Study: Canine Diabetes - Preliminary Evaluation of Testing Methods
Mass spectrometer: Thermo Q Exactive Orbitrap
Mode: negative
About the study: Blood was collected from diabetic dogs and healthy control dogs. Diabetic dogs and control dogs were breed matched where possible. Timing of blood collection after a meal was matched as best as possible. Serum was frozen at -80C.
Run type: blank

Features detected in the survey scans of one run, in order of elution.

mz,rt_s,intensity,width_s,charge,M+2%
816.580,1010,8.2e4,42,-,-
923.583,1010,5.2e4,113,-,-
429.304,1010,3.4e4,4,-,-
904.530,1010,3.2e4,8,-,-
325.184,1010,2.8e4,1,-,-
116.961,1010,1.6e5,20,-,-
176.884,1010,8.8e4,84,-,-
210.821,1010,4.8e4,30,-,-
121.905,1010,3.6e4,1,-,-
221.849,1010,3.4e4,1,-,-
846.461,1010,2.9e4,1,-,-
262.976,1010,2.9e4,3,-,-
116.896,1010,1.6e5,13,-,-
90.981,1010,3.0e4,14,-,-
113.926,1010,7.4e4,242,-,-
882.615,1011,4.3e4,17,-,-
252.883,1011,2.5e4,6,-,-
162.842,1011,3.2e4,4,-,-
793.538,1011,2.9e4,1,-,-
167.837,1011,1.1e5,21,-,-
158.941,1011,4.8e4,23,-,-
101.941,1011,2.5e4,1,-,-
134.073,1011,2.9e4,2,-,-
819.548,1011,2.7e4,2,-,-
155.866,1012,5.2e4,21,-,-
813.584,1012,3.1e4,2,-,-
138.891,1012,1.5e5,30,-,-
535.178,1012,2.7e4,4,-,-
115.040,1012,2.6e4,4,-,-
169.834,1012,1.5e5,22,-,-
250.887,1012,3.3e4,9,-,-
197.808,1012,5.4e4,14,-,-
332.846,1012,4.7e4,19,-,-
83.930,1012,3.3e4,3,-,-
209.919,1012,2.7e4,1,-,-
142.924,1012,3.7e4,27,-,-
901.509,1013,4.2e4,13,-,-
122.000,1013,1.3e5,36,-,-
98.907,1013,3.8e4,18,-,-
195.811,1013,3.5e4,8,-,-
137.898,1013,2.4e4,4,-,-
924.506,1013,3.7e4,2,-,-
902.522,1014,1.0e5,39,-,-
94.925,1014,2.9e4,1,-,-
166.835,1014,2.5e4,1,-,-
156.057,1014,3.2e4,4,-,-
318.875,1014,2.4e4,2,-,-
212.979,1014,6.3e4,24,-,-
794.543,1014,3.7e4,5,1,-
198.921,1014,2.5e4,2,-,-
140.887,1014,4.6e4,19,-,-
121.944,1014,2.6e4,1,-,-
252.903,1014,9.5e4,122,-,-
100.004,1014,4.0e4,8,-,-
885.550,1014,2.7e4,2,-,-
510.127,1014,2.4e4,4,-,-
197.963,1015,4.8e4,7,-,-
325.184,1015,2.9e4,3,-,-
137.986,1015,6.7e4,20,-,-
900.506,1015,6.5e4,21,-,-
155.874,1015,3.8e4,15,-,-
553.132,1015,3.3e4,6,-,-
133.041,1015,3.2e4,2,-,-
132.057,1015,1.0e5,1,-,-
122.036,1015,6.9e4,1,-,-
121.052,1015,6.5e4,1,-,-
136.052,1015,6.2e4,1,-,-
172.063,1015,5.5e4,2,-,-
158.047,1015,5.4e4,4,-,-
144.057,1015,5.3e4,1,-,-
203.939,1015,5.2e4,1,-,-
148.052,1015,4.8e4,1,-,-
134.072,1015,4.6e4,1,-,-
205.937,1015,4.1e4,1,-,-
161.046,1015,3.4e4,3,-,-
155.036,1015,3.4e4,1,-,-
169.052,1015,2.9e4,1,-,-
184.063,1015,2.8e4,1,-,-
117.029,1015,2.6e4,1,-,-
182.047,1015,2.5e4,2,-,-
186.893,1015,2.4e4,3,-,-
146.072,1015,2.4e4,1,-,-
112.999,1015,1.3e5,4,-,-
881.611,1015,9.5e4,44,-,-
208.825,1015,6.9e4,40,-,-
130.878,1015,5.0e4,22,-,-
942.476,1015,2.4e4,1,-,-
822.564,1016,2.5e4,1,-,-
168.989,1016,6.1e4,22,-,-
193.932,1016,4.3e4,11,-,-
820.561,1016,5.7e4,22,-,-
163.931,1016,3.0e4,3,-,-
778.561,1016,2.6e4,1,-,-
396.891,1016,2.5e4,5,-,-
176.843,1016,9.9e4,18,-,-
844.562,1016,7.5e4,57,-,-
898.579,1016,6.7e4,24,-,-
119.947,1016,6.3e4,19,-,-
150.998,1016,4.1e4,21,-,-
311.168,1016,3.3e4,2,-,-
